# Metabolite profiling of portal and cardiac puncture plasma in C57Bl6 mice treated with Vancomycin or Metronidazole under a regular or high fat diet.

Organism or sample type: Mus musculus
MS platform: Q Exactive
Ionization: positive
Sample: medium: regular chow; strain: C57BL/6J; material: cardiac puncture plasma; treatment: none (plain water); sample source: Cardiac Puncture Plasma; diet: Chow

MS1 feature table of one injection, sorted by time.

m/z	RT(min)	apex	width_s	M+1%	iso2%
441.279	6.46	3.8e5	3	-	-
184.063	6.46	2.4e5	4	-	-
476.272	6.47	1.1e6	3	28	-
468.342	6.47	2.6e5	3	13	-
443.294	6.47	1.6e6	3	19	-
385.376	6.47	5.0e5	3	28	-
762.459	6.47	4.6e5	2	38	-
90.274	6.48	1.7e5	2	-	-
171.148	6.48	2.4e6	2	-	-
353.142	6.48	7.4e5	4	26	-
639.331	6.48	3.8e5	3	37	-
617.349	6.48	3.4e5	3	-	-
264.194	6.48	2.6e5	4	-	-
77.293	6.48	2.2e5	3	-	-
120.080	6.49	1.0e6	3	-	-
156.137	6.49	1.8e6	4	10	-
163.132	6.49	8.0e5	20	11	-
90.275	6.49	1.8e5	2	-	-
409.288	6.50	1.5e6	6	24	5
449.281	6.50	1.4e6	6	24	-
102.127	6.51	1.2e6	14	-	-
128.106	6.51	3.2e5	6	-	-
106.823	6.51	2.8e5	6	-	-
101.070	6.51	8.2e5	13	5	-
146.153	6.51	4.2e5	3	-	-
272.206	6.52	6.9e5	5	14	-
100.111	6.52	5.8e5	4	5	-
214.154	6.52	4.2e5	5	30	-
156.101	6.52	3.6e5	5	-	-
90.976	6.53	4.3e5	9	-	-
204.038	6.53	2.0e5	6	-	-
102.127	6.53	1.2e6	5	-	-
173.077	6.53	3.8e5	14	-	-
128.070	6.54	1.7e5	12	-	-
399.305	6.54	6.6e5	3	21	-
357.345	6.55	2.6e5	3	25	-
200.073	6.56	6.1e5	3	14	-
394.182	6.56	6.3e5	5	19	-
276.099	6.56	1.8e5	3	-	-
101.070	6.56	6.7e5	3	-	-
291.043	6.56	3.0e5	3	-	-
249.105	6.57	1.7e6	3	9	-
520.330	6.57	7.2e5	4	24	-
289.045	6.57	7.1e5	3	-	-
201.068	6.57	4.7e5	3	-	-
115.062	6.57	9.5e5	3	-	-
158.153	6.57	2.8e5	4	-	-
489.222	6.58	1.3e6	3	24	-
160.132	6.58	5.1e5	3	7	-
86.071	6.58	4.8e5	3	-	-
790.603	6.58	1.2e6	3	55	8
376.164	6.58	8.4e5	4	-	-
467.240	6.58	6.1e5	2	23	-
280.073	6.60	3.5e5	3	-	-
766.567	6.60	2.4e6	3	51	-
89.615	6.60	2.0e5	2	-	-
340.282	6.60	1.9e5	2	33	-
173.070	6.60	1.8e6	3	10	-
604.350	6.60	5.8e5	5	34	9
764.551	6.60	4.3e5	4	49	-
415.300	6.60	3.9e5	3	26	-
115.069	6.61	1.3e6	1	-	-
146.091	6.61	4.3e5	1	-	-
86.948	6.62	4.2e5	1	-	-
89.617	6.62	4.0e5	2	-	-
89.615	6.62	2.7e5	3	-	-
272.256	6.62	1.8e5	5	-	-
86.950	6.63	1.9e6	1	-	-
794.597	6.63	2.4e6	5	50	-
427.386	6.63	3.1e5	3	29	-
792.582	6.64	2.5e6	4	50	-
86.950	6.64	2.3e6	1	-	-
796.576	6.64	1.6e6	3	45	-
389.117	6.64	2.3e5	3	-	-
146.091	6.64	7.7e5	3	8	-
796.612	6.64	9.8e5	4	40	-
794.560	6.64	5.5e5	4	50	-
87.171	6.64	2.6e5	2	8	-
146.059	6.64	2.2e5	3	-	-
86.725	6.65	6.8e5	1	-	-
227.077	6.65	2.3e5	2	-	-
276.099	6.65	1.7e5	3	-	-
87.061	6.65	1.9e6	3	-	-
87.060	6.65	1.4e6	2	-	-
792.545	6.65	5.3e5	3	48	-
159.091	6.65	5.3e5	3	16	-
87.396	6.66	7.1e5	1	-	-
195.638	6.66	3.2e5	3	-	-
87.508	6.66	3.0e5	1	8	-
87.172	6.66	2.7e5	4	-	-
329.313	6.66	1.9e5	2	-	-
157.075	6.66	1.9e5	3	-	-
87.396	6.66	1.3e6	1	-	-
86.726	6.66	8.2e5	2	-	-
778.531	6.66	5.2e5	3	60	-
234.068	6.67	2.6e6	3	13	7
428.370	6.67	7.0e5	3	33	-
86.724	6.67	5.8e5	2	-	-
426.355	6.68	9.1e5	3	29	-
87.619	6.68	4.4e5	1	-	-
